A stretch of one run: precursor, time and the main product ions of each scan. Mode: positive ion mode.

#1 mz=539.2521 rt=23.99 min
#mass/charge,RelativeIntensity
159.0220,0.341
174.9593,0.124
231.0568,0.291
253.1157,0.156
483.2100,1.000
483.8177,0.033

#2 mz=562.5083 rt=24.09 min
#mass/charge,RelativeIntensity
240.0568,0.648
304.2799,0.322
342.1958,1.000
497.1497,0.498
544.5302,0.798

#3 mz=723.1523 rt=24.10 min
#mass/charge,RelativeIntensity
133.9947,0.043
167.1765,0.047
184.0727,0.852
239.1398,0.052
248.9731,0.053
278.8633,0.053
286.2914,0.046
301.2516,1.000
323.0182,0.045
341.3032,0.067
441.8896,0.107
520.1653,0.048
582.8712,0.051
603.5323,0.071
624.4274,0.072
625.5124,0.101
632.1986,0.044
691.9688,0.045

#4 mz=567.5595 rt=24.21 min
#mass/charge,RelativeIntensity
184.0912,0.113
283.2625,0.444
284.2282,0.348
285.2149,0.736
353.3399,0.089
371.1783,0.110
392.3477,0.134
403.0298,0.098
425.3789,0.188
426.2993,0.754
431.3352,0.099
469.4918,0.103
476.6978,0.125
477.5109,0.118
495.4179,1.000
512.2990,0.131
549.3463,0.633
550.0087,0.158

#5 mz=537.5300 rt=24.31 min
#mass/charge,RelativeIntensity
253.0470,0.567
272.0575,0.510
296.2359,0.291
304.2493,0.534
313.2575,0.379
319.2486,0.573
343.2177,1.000
352.1774,0.252
390.3348,0.624
393.1374,0.208
437.5197,0.664
440.2399,0.325
500.9404,0.563
517.1704,0.301
520.0791,0.696
520.8633,0.581

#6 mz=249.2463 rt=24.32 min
#mass/charge,RelativeIntensity
123.1574,0.106
138.1704,0.062
139.0759,0.081
149.0646,0.099
150.0871,1.000
151.0734,0.252
163.1967,0.048
164.1245,0.336
165.0903,0.700
165.8696,0.118
167.0641,0.492
178.2119,0.274
179.2134,0.415
193.1510,0.089
220.0535,0.075

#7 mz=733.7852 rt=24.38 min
#mass/charge,RelativeIntensity
115.8743,0.046
147.9321,0.047
184.0726,1.000
191.1427,0.094
242.8601,0.051
247.2309,0.111
268.8643,0.062
274.2234,0.056
274.9478,0.051
282.2687,0.068
303.1198,0.056
346.2822,0.053
377.6837,0.051
406.1121,0.050
408.6640,0.063
418.4040,0.051
563.5416,0.137
582.5225,0.048

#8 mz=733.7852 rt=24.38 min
#mass/charge,RelativeIntensity
184.0751,0.130
452.1823,0.038
453.2514,0.039
548.2798,0.120
549.4879,0.051
591.9000,0.081
592.9599,1.000
593.6008,0.170
604.3140,0.317
660.3380,0.183
661.4547,0.056
675.4387,0.039
690.1816,0.034
698.4956,0.037
715.4065,0.098
716.5590,0.240

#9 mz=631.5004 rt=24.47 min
#mass/charge,RelativeIntensity
194.1143,0.076
206.1143,0.218
208.1300,0.094
220.1301,0.251
221.1360,0.027
234.1458,0.025
236.1253,0.033
250.1405,0.436
263.1435,0.016
318.2392,0.163
320.2552,0.066
334.2340,0.158
336.2498,0.022
349.2436,0.023
363.2608,0.031
631.4996,1.000

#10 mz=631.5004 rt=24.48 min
#mass/charge,RelativeIntensity
275.3148,0.469
291.2913,0.536
318.3774,0.718
334.3002,0.520
432.3125,0.435
447.4073,0.347
460.5527,0.335
474.4991,0.399
491.5594,1.000
501.4749,0.291
546.4250,0.370
557.5490,0.429
571.3566,0.467
573.5311,0.320
575.5104,0.468
588.3177,0.377
613.6893,0.999
614.5736,0.530

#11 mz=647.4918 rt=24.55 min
#mass/charge,RelativeIntensity
180.0987,0.332
194.1143,0.341
206.1144,0.648
209.1015,1.000
220.1301,0.347
223.1170,0.238
238.1037,0.108
266.1345,0.467
280.1512,0.106
318.2392,0.556
320.2552,0.269
334.2340,0.220
337.2083,0.149
350.2288,0.479
351.2238,0.996
352.2455,0.088
505.3583,0.119
647.4990,0.586

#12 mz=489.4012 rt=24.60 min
#mass/charge,RelativeIntensity
123.1161,0.006
128.9527,0.022
249.1143,0.014
250.1186,0.006
400.9804,0.007
457.3720,0.013
489.4020,1.000

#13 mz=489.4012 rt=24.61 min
#mass/charge,RelativeIntensity
141.1223,0.169
297.2650,0.159
302.3692,0.350
318.3623,0.205
319.9314,0.161
357.2072,0.155
433.4570,0.233
444.4641,0.407
446.4775,0.228
458.4109,0.379
459.5551,0.169
471.5227,0.539
472.4507,1.000
473.3620,0.190

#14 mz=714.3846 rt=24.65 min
#mass/charge,RelativeIntensity
613.2969,0.143
669.3572,1.000
670.5413,0.059
671.5198,0.082
695.5264,0.030
696.5038,0.055

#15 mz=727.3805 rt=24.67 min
#mass/charge,RelativeIntensity
183.9744,1.000
185.0380,0.102
386.1724,0.039
586.4033,0.037
607.8207,0.034
628.5753,0.385
629.4930,0.129
644.4791,0.046
664.5131,0.038
669.4434,0.055
683.4113,0.095
684.4371,0.032
691.3922,0.033
695.7184,0.033
708.5240,0.133
709.7351,0.052

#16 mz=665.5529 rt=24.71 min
#mass/charge,RelativeIntensity
184.0991,0.247
195.1523,0.281
294.3001,1.000
301.2612,0.405
342.0895,0.219
380.0775,0.331
409.4391,0.448
432.0253,0.227
450.3583,0.374
465.1685,0.701
526.1569,0.236
541.5014,0.226
563.3978,0.357
607.2971,0.229
609.3955,0.858
629.9586,0.222
639.0446,0.374
647.3741,0.211

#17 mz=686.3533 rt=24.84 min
#mass/charge,RelativeIntensity
294.1239,0.251
346.2031,0.287
351.2679,0.251
401.3593,0.546
427.4842,0.335
431.1190,0.530
442.0493,0.436
526.4508,0.312
545.4109,1.000
569.6143,0.251
574.4307,0.386
580.2180,0.251
584.1727,0.370
623.7247,0.281
627.4840,0.282
641.3945,0.390
658.4634,0.339
668.5098,0.685

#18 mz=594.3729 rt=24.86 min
#mass/charge,RelativeIntensity
171.9032,0.039
338.2416,0.071
340.0248,0.052
341.2683,0.693
392.2630,0.064
440.3864,0.042
453.3557,0.059
464.3041,0.253
482.3452,1.000
575.5190,0.096
576.4517,0.191
594.3804,0.151

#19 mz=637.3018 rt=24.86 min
#mass/charge,RelativeIntensity
337.0227,0.079
353.1864,0.038
393.0850,0.163
469.1153,0.050
525.1785,0.425
581.2401,1.000
637.2979,0.106

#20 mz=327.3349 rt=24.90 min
#mass/charge,RelativeIntensity
183.0742,0.111
239.2757,0.274
250.9459,0.938
255.2363,0.197
281.3250,0.671
282.2872,1.000
309.2258,0.354
318.2592,0.042

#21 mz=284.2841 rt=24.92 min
#mass/charge,RelativeIntensity
247.2159,0.045
248.2252,0.074
249.1969,0.456
266.2478,0.121
267.2087,1.000

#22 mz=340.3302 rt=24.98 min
#mass/charge,RelativeIntensity
95.0857,1.000
109.1008,0.646
114.0025,0.325
123.1170,0.357
128.9529,0.382
186.0218,0.412
265.2574,0.352
282.2718,0.552
324.9863,0.349

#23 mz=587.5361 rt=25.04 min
#mass/charge,RelativeIntensity
381.3151,0.104
392.3044,0.425
399.1027,0.094
447.4285,0.177
455.3296,0.100
489.3166,0.518
499.2462,0.113
501.9292,0.173
527.2028,0.213
531.2791,1.000
532.3980,0.097
542.4868,0.102
543.4881,0.134
544.4001,0.204
545.3167,0.317
555.4106,0.119
569.3840,0.374
570.2838,0.388

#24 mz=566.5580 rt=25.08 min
#mass/charge,RelativeIntensity
142.0042,0.074
179.1884,0.080
311.1905,0.101
339.9177,0.089
342.3668,0.186
351.1044,0.125
392.3503,0.083
394.1995,0.104
425.3396,1.000
434.8635,0.086
466.8622,0.072
469.2365,0.185
480.9596,0.091
505.4697,0.111
530.2288,0.097
534.4586,0.090
548.3201,0.950
549.3721,0.127

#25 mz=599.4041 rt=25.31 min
#mass/charge,RelativeIntensity
111.0405,0.031
162.8595,0.036
219.1734,0.979
220.1766,1.000
221.1799,0.367
344.1975,0.130
352.3805,0.032
363.1944,0.037
377.2555,0.035
408.9673,0.033
506.2688,0.034
543.1832,0.048
549.3809,0.033
569.6384,0.033

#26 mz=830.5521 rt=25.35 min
#mass/charge,RelativeIntensity
183.9674,0.233
496.3979,0.038
672.5107,0.104
689.5178,0.053
794.5300,0.357
812.5242,1.000
813.5952,0.036

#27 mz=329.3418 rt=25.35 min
#mass/charge,RelativeIntensity
98.9839,1.000
128.9517,0.060
135.8803,0.043
156.9284,0.050
174.9913,0.097
176.9878,0.067
184.2051,0.153
184.8296,0.043
185.2101,0.094
268.2628,0.066
312.7555,0.046

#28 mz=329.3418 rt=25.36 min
#mass/charge,RelativeIntensity
91.0742,0.080
171.2052,0.051
175.0402,0.057
187.0410,0.084
209.0427,0.150
220.2465,0.131
241.2464,0.091
251.0504,0.771
252.9761,1.000
255.1892,0.061
256.1413,0.035
269.2497,0.156
285.1975,0.036
299.0494,0.077
311.2889,0.610

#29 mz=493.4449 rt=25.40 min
#mass/charge,RelativeIntensity
259.2223,0.061
265.0970,0.104
297.1391,0.059
307.0447,0.057
385.3333,0.058
400.1940,0.095
405.4272,0.063
408.1713,0.057
419.1242,0.082
421.3100,1.000
432.3406,0.053
433.2388,0.071
435.2781,0.907
437.0496,0.115
449.3506,0.131
465.5084,0.058
475.2791,0.555
476.2849,0.271

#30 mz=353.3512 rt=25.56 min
#mass/charge,RelativeIntensity
123.0854,0.087
137.1766,0.076
151.0966,0.134
181.0783,0.129
211.1653,0.095
221.2227,0.107
235.2071,0.079
245.2054,0.161
265.2127,0.120
281.2334,0.821
283.1895,0.821
287.1161,0.089
293.2255,0.074
295.2516,0.112
297.2850,0.185
317.3899,0.134
335.3077,1.000
336.2533,0.302

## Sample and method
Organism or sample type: Mus musculus
Mass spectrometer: LTQ Orbitrap Velos
Study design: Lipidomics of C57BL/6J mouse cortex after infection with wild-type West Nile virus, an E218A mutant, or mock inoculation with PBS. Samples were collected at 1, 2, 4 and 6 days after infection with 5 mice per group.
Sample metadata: extract: MPLEx chloroform/methanol, lipid phase; time: 4 days; method: LC-MS/MS lipidomics, positive mode, C18 150 mm; strain: C57BL/6J; treatment: wild-type West Nile virus; material: brain cortex
Project: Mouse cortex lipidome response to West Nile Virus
